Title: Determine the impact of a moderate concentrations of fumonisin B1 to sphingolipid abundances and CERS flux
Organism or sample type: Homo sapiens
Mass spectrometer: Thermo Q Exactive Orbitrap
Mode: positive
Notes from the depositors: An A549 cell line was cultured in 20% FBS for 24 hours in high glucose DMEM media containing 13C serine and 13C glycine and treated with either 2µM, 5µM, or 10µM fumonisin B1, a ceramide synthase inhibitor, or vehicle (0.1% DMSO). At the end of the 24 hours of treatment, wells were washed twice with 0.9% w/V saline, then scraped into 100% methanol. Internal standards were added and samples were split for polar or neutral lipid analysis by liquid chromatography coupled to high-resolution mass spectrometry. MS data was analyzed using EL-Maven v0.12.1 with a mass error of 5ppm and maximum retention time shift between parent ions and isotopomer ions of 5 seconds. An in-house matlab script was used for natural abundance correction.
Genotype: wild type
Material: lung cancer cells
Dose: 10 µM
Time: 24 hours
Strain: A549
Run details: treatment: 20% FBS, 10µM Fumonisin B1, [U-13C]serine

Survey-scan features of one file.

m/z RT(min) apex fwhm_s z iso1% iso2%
714.280 10.80 2.6e5 4 - - -
858.279 10.80 2.3e5 4 - - -
934.578 10.80 1.6e5 3 - - -
737.516 10.80 1.6e5 3 - - -
739.506 10.81 8.5e5 4 1 52 -
790.312 10.81 7.3e5 5 - - -
777.538 10.81 7.0e5 9 - - -
585.524 10.81 5.3e5 4 1 38 -
711.475 10.81 2.7e5 4 - - -
748.572 10.81 2.6e5 3 - - -
832.510 10.81 2.6e5 5 - - -
584.525 10.81 1.8e5 4 - - -
761.503 10.81 1.7e5 5 - - -
666.428 10.81 1.0e6 5 1 49 -
806.554 10.81 6.9e5 12 1 52 -
593.339 10.81 3.4e5 5 - - -
756.554 10.81 3.1e5 6 1 69 -
750.564 10.81 2.6e5 5 - - -
737.502 10.81 2.5e5 5 - - -
709.459 10.81 1.9e5 2 - - -
1547.157 10.81 1.7e5 3 - - -
638.608 10.81 1.5e5 5 - - -
709.609 10.82 1.2e6 5 - - -
772.301 10.82 7.1e5 5 1 37 -
771.527 10.82 2.7e5 5 - - -
734.510 10.82 2.2e5 5 - - -
792.574 10.82 2.1e5 12 - - -
671.384 10.82 1.6e5 4 - - -
759.714 10.83 1.1e6 21 - - -
801.538 10.83 9.2e5 5 1 58 -
786.529 10.83 3.5e5 11 - - -
798.528 10.83 1.9e5 6 - - -
537.277 10.83 1.8e5 3 - - -
1046.660 10.83 1.7e5 2 - - -
881.513 10.84 4.4e5 4 1 32 -
800.520 10.84 3.0e5 11 - - -
750.504 10.84 2.2e5 15 - - -
875.503 10.84 2.0e5 3 - - -
774.528 10.84 1.9e5 8 - - -
826.596 10.84 1.7e5 11 - - -
1548.159 10.84 1.7e5 4 - - -
409.404 10.84 1.6e5 3 - - -
878.575 10.85 1.9e6 5 1 54 -
627.362 10.85 1.4e6 7 1 56 -
668.465 10.85 7.1e5 5 1 45 -
1024.678 10.85 4.4e5 4 1 65 -
469.365 10.85 4.0e5 4 1 40 -
884.534 10.85 3.6e5 7 - - -
1675.089 10.85 1.9e5 3 - - -
775.548 10.85 1.6e5 9 - - -
789.538 10.86 1.8e6 14 1 45 -
861.550 10.86 7.2e5 5 1 64 -
644.389 10.86 3.9e5 8 1 60 -
688.528 10.86 3.8e5 6 1 54 -
742.478 10.86 3.7e5 8 - - -
1541.064 10.86 3.1e5 5 1 84 -
325.126 10.86 2.4e5 12 - - -
1691.116 10.86 2.0e5 2 1 80 -
664.491 10.86 1.9e5 7 - - -
916.591 10.87 7.2e5 5 1 60 -
728.295 10.87 5.5e5 4 1 27 -
513.476 10.87 3.5e5 20 - - -
1599.070 10.87 2.6e5 5 1 125 91
426.430 10.87 1.7e5 3 - - -
789.470 10.87 1.3e6 4 2 83 -
908.613 10.87 1.1e6 5 1 39 -
907.610 10.87 9.0e5 6 - - -
639.534 10.87 8.9e5 5 1 46 -
657.235 10.87 6.7e5 5 1 35 -
1212.803 10.87 5.2e5 6 1 62 -
809.502 10.87 4.5e5 5 1 48 -
549.488 10.87 4.2e5 15 - - -
1594.961 10.87 4.1e5 5 1 87 -
899.565 10.87 2.9e5 5 - - -
1409.042 10.87 2.1e5 6 - - -
727.507 10.88 1.4e6 9 - - -
960.533 10.88 5.3e5 5 2 79 -
500.472 10.88 4.4e5 15 - - -
1599.918 10.88 4.3e5 5 1 89 -
1577.934 10.88 3.9e5 5 1 89 55
1624.063 10.88 2.9e5 5 - - -
800.963 10.88 2.6e5 4 - - -
921.546 10.88 2.3e5 5 - - -
760.717 10.88 2.2e5 15 - - -
708.534 10.88 2.0e5 7 - - -
366.139 10.88 1.9e5 4 - - -
797.984 10.88 1.7e5 3 - - -
741.643 10.88 1.7e5 2 - - -
1602.080 10.89 8.8e5 5 1 95 36
871.569 10.89 5.7e5 4 1 55 -
805.323 10.89 3.3e5 5 - - -
774.504 10.89 2.8e5 4 - - -
974.268 10.89 2.1e5 6 - - -
891.301 10.89 2.0e5 4 - - -
780.465 10.89 2.0e5 3 - - -
1549.043 10.89 1.7e5 5 1 98 -
784.510 10.90 1.2e6 7 1 61 41
788.296 10.90 1.1e6 4 1 34 -
661.438 10.90 1.1e6 4 1 58 -
1527.060 10.90 8.2e5 6 1 102 76
611.539 10.90 6.1e5 4 1 50 -
769.548 10.90 6.0e5 5 - - -
1469.055 10.90 4.6e5 5 1 76 -
583.508 10.90 4.3e5 5 1 53 -
721.585 10.90 3.5e5 4 1 47 67
702.434 10.90 2.6e5 3 - - -
778.637 10.90 2.4e5 16 - - -
997.806 10.90 1.7e5 7 - - -
1530.069 10.91 1.4e6 5 1 78 40
736.491 10.91 4.2e5 4 1 57 -
888.595 10.91 4.1e5 5 1 56 -
1552.053 10.91 3.9e5 5 1 74 54
496.509 10.91 3.1e5 4 - - -
605.375 10.91 2.7e5 3 - - -
521.456 10.91 2.1e5 3 - - -
1408.038 10.91 2.1e5 7 - - -
1525.050 10.91 2.0e5 6 - - -
732.554 10.91 1.9e5 6 - - -
738.503 10.91 1.9e5 11 - - -
978.562 10.91 1.9e5 5 - - -
512.472 10.92 9.0e5 20 - - -
1514.064 10.92 7.4e5 4 1 75 44
662.475 10.92 3.5e5 5 - - -
803.494 10.92 2.6e5 6 - - -
954.602 10.92 2.4e5 5 - - -
1511.054 10.92 2.0e5 3 - - -
806.491 10.92 1.9e5 4 - - -
771.514 10.93 1.4e6 4 1 44 16
1453.048 10.93 3.2e5 4 1 101 -
770.552 10.93 2.9e5 4 1 71 -
798.278 10.93 2.5e5 3 - - -
1643.111 10.93 2.1e5 4 - - -
802.595 10.93 2.1e5 6 - - -
1471.058 10.93 2.0e5 5 - - -
783.565 10.93 1.7e5 3 - - -
776.296 10.94 1.6e6 5 1 34 -
749.532 10.94 1.6e6 4 1 36 -
924.270 10.94 1.3e6 4 1 79 64
758.286 10.94 1.0e6 5 1 33 -
676.527 10.94 5.7e5 6 1 40 -
1512.056 10.94 3.2e5 4 - - -
858.279 10.94 2.9e5 3 - - -
901.520 10.94 2.7e5 2 - - -
1567.081 10.94 2.4e5 5 1 124 -
1628.096 10.94 1.3e6 4 1 58 -
711.541 10.94 7.4e5 4 1 54 -
1645.129 10.94 3.2e5 3 1 132 -
1631.107 10.94 2.7e5 5 - - -
550.491 10.94 1.6e5 13 - - -
902.817 10.95 1.2e6 26 - - -
852.554 10.95 1.1e6 5 1 51 -
814.604 10.95 9.6e5 4 1 46 -
1625.078 10.95 3.7e5 8 1 104 -
584.524 10.95 2.8e5 4 - - -
616.538 10.95 2.1e5 4 - - -
715.582 10.96 1.6e6 3 1 39 -
752.580 10.96 3.7e5 3 - - -
926.818 10.96 3.6e5 2 - - -
738.647 10.96 3.1e5 6 - - -
911.565 10.97 1.4e6 4 1 62 24
933.546 10.97 6.0e5 3 1 73 -
667.562 10.97 2.8e5 4 - - -
1556.083 10.97 2.6e5 4 1 99 -
619.560 10.97 2.2e5 3 - - -
692.593 10.98 7.8e5 6 - - -
1676.101 10.98 6.9e5 8 - - -
1674.078 10.98 3.9e5 7 - - -
923.790 10.98 3.3e5 46 - - -
663.417 10.98 2.8e5 3 - - -
362.217 10.98 1.8e5 4 - - -
719.569 10.99 1.1e6 5 1 38 -
1693.135 10.99 8.3e5 5 1 44 -
795.548 10.99 8.2e5 10 1 40 -
925.520 10.99 8.2e5 7 1 46 -
1591.080 10.99 4.7e5 3 1 92 59
1800.127 10.99 4.0e5 5 - - -
735.571 10.99 3.9e5 5 - - -
531.547 10.99 3.6e5 5 - - -
1772.105 10.99 3.5e5 6 1 90 -
931.528 10.99 3.1e5 10 - - -
856.570 10.99 2.7e5 5 - - -
565.519 10.99 2.5e5 8 - - -
454.108 10.99 2.2e5 4 - - -
1603.138 10.99 2.1e5 4 - - -
1784.180 10.99 2.1e5 3 - - -
716.522 11.00 1.2e6 17 1 47 -
674.583 11.00 6.8e5 5 - - -
1750.121 11.00 6.5e5 5 1 97 44
1580.158 11.00 5.1e5 3 1 109 -
495.526 11.00 4.3e5 4 - - -
583.324 11.00 4.2e5 5 - - -
866.603 11.00 4.0e5 5 - - -
953.836 11.00 3.8e5 5 - - -
649.429 11.00 3.6e5 3 - - -
1815.146 11.00 3.5e5 3 - - -
718.254 11.00 3.5e5 5 - - -
746.250 11.00 3.2e5 4 - - -
714.503 11.00 3.2e5 12 - - -
609.524 11.00 3.0e5 4 - - -
594.485 11.00 2.9e5 4 - - -
1821.107 11.00 1.7e5 2 - - -
836.544 11.01 1.5e6 7 - - -
1767.149 11.01 1.1e6 5 1 96 56
1649.085 11.01 6.8e5 4 1 127 -
864.595 11.01 5.4e5 5 - - -
756.701 11.01 3.5e5 22 - - -
870.557 11.01 3.4e5 4 - - -
1454.873 11.01 3.3e5 3 - - -
603.293 11.01 2.8e5 5 - - -
334.186 11.01 2.4e5 44 - - -
1726.111 11.01 1.5e6 5 1 74 53
341.305 11.01 1.1e6 6 - - -
838.551 11.01 1.0e6 5 - - -
1692.131 11.01 7.7e5 5 - - -
2235.431 11.01 6.7e5 2 1 42 -
2235.930 11.01 5.3e5 2 - - -
791.308 11.01 4.7e5 4 - - -
447.346 11.01 4.7e5 5 - - -
926.818 11.01 4.1e5 3 - - -
861.535 11.01 3.9e5 8 - - -
1791.649 11.01 3.5e5 3 - - -
972.802 11.01 3.3e5 10 - - -
874.274 11.01 3.0e5 5 - - -
1785.182 11.01 2.9e5 3 - - -
1656.108 11.01 2.4e5 6 - - -
734.569 11.01 2.3e5 10 - - -
393.194 11.01 1.7e5 5 - - -
828.553 11.02 1.4e6 6 1 48 -
1617.096 11.02 9.0e5 6 1 83 53
1816.151 11.02 5.7e5 4 1 68 -
714.280 11.02 3.3e5 5 - - -
1675.101 11.03 8.4e5 5 - - -
1677.106 11.03 5.8e5 8 - - -
1696.162 11.03 4.9e5 5 1 97 55
624.593 11.03 4.6e5 6 - - -
869.554 11.03 4.3e5 4 - - -
1580.085 11.03 3.7e5 8 - - -
832.570 11.03 3.5e5 11 - - -
904.824 11.03 3.4e5 26 - - -
760.585 11.03 3.4e5 35 - - -
865.600 11.03 2.4e5 4 - - -
1699.101 11.04 9.1e5 4 1 106 -
517.447 11.04 4.4e5 19 - - -
872.770 11.04 3.8e5 21 - - -
561.561 11.04 3.2e5 6 - - -
383.330 11.04 2.7e5 3 - - -
1210.814 11.04 2.6e5 4 - - -
607.566 11.05 5.5e5 6 - - -
662.512 11.05 4.3e5 5 - - -
619.560 11.05 3.9e5 4 - - -
792.579 11.06 1.0e6 5 1 54 -
714.543 11.06 4.4e5 5 - - -
810.525 11.06 4.4e5 8 - - -
1761.185 11.06 4.1e5 4 1 49 -
1641.097 11.06 2.9e5 4 1 127 105
1630.100 11.07 1.1e6 5 1 62 31
708.554 11.07 9.7e5 5 1 58 -
911.552 11.07 9.4e5 5 - - -
654.258 11.07 7.7e5 5 1 37 -
1724.099 11.07 7.0e5 6 1 92 -
790.312 11.07 6.4e5 4 - - -
1607.104 11.07 6.1e5 6 1 66 30
1629.098 11.07 6.1e5 4 - - -
1655.107 11.07 6.0e5 8 - - -
876.290 11.07 5.7e5 4 - - -
503.431 11.07 3.8e5 31 - - -
772.302 11.07 3.6e5 5 - - -
864.802 11.07 3.0e5 18 - - -
1581.090 11.07 2.9e5 6 1 97 -
1480.892 11.07 2.0e5 4 - - -
903.820 11.08 9.8e5 20 - - -
1627.091 11.08 6.1e5 5 - - -
569.300 11.08 5.5e5 47 - - -
776.520 11.08 5.4e5 5 - - -
858.279 11.08 4.6e5 4 - - -
1603.090 11.08 4.6e5 5 1 98 94
760.341 11.08 4.4e5 4 - - -
738.543 11.08 3.4e5 5 - - -
1743.150 11.08 2.7e5 3 1 86 -
1766.137 11.08 2.5e5 2 - - -
760.201 11.08 9.6e5 5 1 65 42
868.590 11.08 6.6e5 6 1 45 -
1760.180 11.08 3.4e5 3 - - -
789.575 11.08 3.4e5 6 1 64 -
1545.086 11.08 3.0e5 5 - - -
772.548 11.08 2.2e5 6 - - -
575.503 11.08 1.9e5 6 - - -
615.535 11.09 1.5e6 5 1 47 -
892.591 11.09 1.0e6 5 1 54 -
1606.100 11.09 7.4e5 5 - - -
875.565 11.09 4.7e5 6 1 49 -
844.585 11.09 3.3e5 4 - - -
897.546 11.09 3.0e5 3 - - -
1690.113 11.09 2.9e5 5 - - -
736.585 11.09 2.1e5 5 - - -
1460.069 11.09 1.9e5 3 - - -
878.578 11.10 1.1e6 5 - - -
715.575 11.10 9.4e5 5 1 47 -
728.296 11.10 5.7e5 5 - - -
834.526 11.10 5.1e5 6 1 64 -
952.833 11.10 4.4e5 20 - - -
686.510 11.10 3.3e5 5 - - -
1647.143 11.10 3.2e5 5 - - -
1666.110 11.10 3.2e5 13 1 104 -
694.481 11.10 2.3e5 3 - - -
1644.115 11.10 2.1e5 5 - - -
724.528 11.10 1.7e5 4 - - -
826.559 11.11 7.6e5 5 1 57 -
712.492 11.11 5.7e5 5 1 61 -
923.291 11.11 3.7e5 14 - - -
760.265 11.11 3.6e5 5 - - -
1730.134 11.11 2.8e5 10 - - -
1546.090 11.11 2.3e5 3 - - -
1438.880 11.11 2.3e5 6 - - -
601.519 11.11 2.0e5 5 - - -
913.580 11.12 1.8e6 5 1 56 21
688.491 11.12 8.0e5 8 1 54 59
821.565 11.12 5.1e5 9 - - -
851.564 11.12 3.3e5 6 - - -
811.530 11.12 2.0e5 7 - - -
742.538 11.13 1.3e6 13 1 48 -
935.562 11.13 1.1e6 5 1 61 21
724.321 11.13 5.6e5 4 - - -
750.565 11.13 5.4e5 6 - - -
516.426 11.13 4.2e5 4 - - -
547.472 11.13 3.6e5 8 1 47 -
1594.101 11.13 3.1e5 5 1 86 -
1695.144 11.13 2.4e5 7 - - -
827.540 11.13 2.2e5 5 - - -
778.596 11.13 2.2e5 5 - - -
741.347 11.13 1.8e5 2 - - -
776.297 11.14 1.8e6 4 1 26 -
564.429 11.14 9.4e5 4 1 35 -
1596.121 11.14 3.6e5 7 1 89 -
1572.117 11.14 3.1e5 7 - - -
816.586 11.14 2.3e5 2 - - -
1208.798 11.14 2.1e5 2 - - -
726.544 11.14 1.8e5 3 - - -
923.638 11.15 1.7e6 5 1 52 23
803.557 11.15 1.0e6 5 - - -
813.574 11.15 6.0e5 6 1 40 -
794.561 11.15 4.1e5 8 - - -
758.286 11.15 3.9e5 4 - - -
798.555 11.15 3.3e5 4 - - -
589.555 11.15 3.0e5 5 - - -
532.465 11.15 2.2e5 6 - - -
830.552 11.15 2.1e5 8 - - -
801.536 11.15 8.6e5 7 - - -
788.296 11.15 6.1e5 5 - - -
891.301 11.15 5.5e5 4 - - -
826.536 11.15 4.9e5 7 - - -
796.550 11.15 4.1e5 6 - - -
700.235 11.15 2.7e5 3 - - -
820.537 11.15 2.5e5 4 - - -
773.353 11.15 2.5e5 4 - - -
898.778 11.15 2.4e5 7 - - -
355.284 11.15 2.4e5 4 - - -
563.540 11.15 2.0e5 8 - - -
798.526 11.15 1.8e5 5 - - -
874.275 11.16 6.4e5 5 - - -
757.330 11.16 3.7e5 4 - - -
812.572 11.16 2.5e5 3 - - -
791.308 11.16 2.2e5 4 - - -
547.403 11.16 2.1e5 4 - - -
863.549 11.16 2.0e5 2 - - -
860.770 11.16 1.7e5 7 - - -
790.563 11.17 1.4e6 3 - - -
914.612 11.17 1.0e6 4 1 58 46
838.559 11.17 7.3e5 5 - - -
691.575 11.17 6.2e5 5 1 58 69
1481.923 11.17 3.2e5 6 - - -
829.597 11.17 3.0e5 3 - - -
1571.107 11.17 2.6e5 7 - - -
1483.927 11.17 2.4e5 6 - - -
761.525 11.17 2.0e5 4 - - -
1226.808 11.17 1.8e5 4 - - -
722.563 11.18 1.8e6 5 - - -
741.523 11.18 7.2e5 7 - - -
762.507 11.18 7.1e5 6 1 56 79
595.560 11.18 5.8e5 9 - - -
618.554 11.18 3.7e5 8 - - -
1674.179 11.18 3.6e5 3 - - -
1548.129 11.18 2.8e5 3 - - -
1464.896 11.18 2.8e5 7 1 114 65
734.569 11.19 8.8e5 4 1 44 -
909.616 11.19 4.7e5 3 - - -
1608.115 11.19 3.2e5 3 - - -
853.572 11.19 3.2e5 5 - - -
750.544 11.19 3.2e5 2 - - -
1441.103 11.19 2.5e5 3 - - -
1503.117 11.19 2.4e5 3 1 90 -
784.600 11.19 1.8e5 3 - - -
768.579 11.20 1.6e6 5 1 50 -
878.569 11.20 1.2e6 4 1 55 -
760.341 11.20 7.2e5 5 - - -
714.543 11.20 2.8e5 2 - - -
827.592 11.20 2.0e5 3 - - -
750.506 11.20 1.8e5 4 - - -
540.503 11.21 1.5e6 5 1 32 -
1471.149 11.21 8.3e5 3 1 73 40
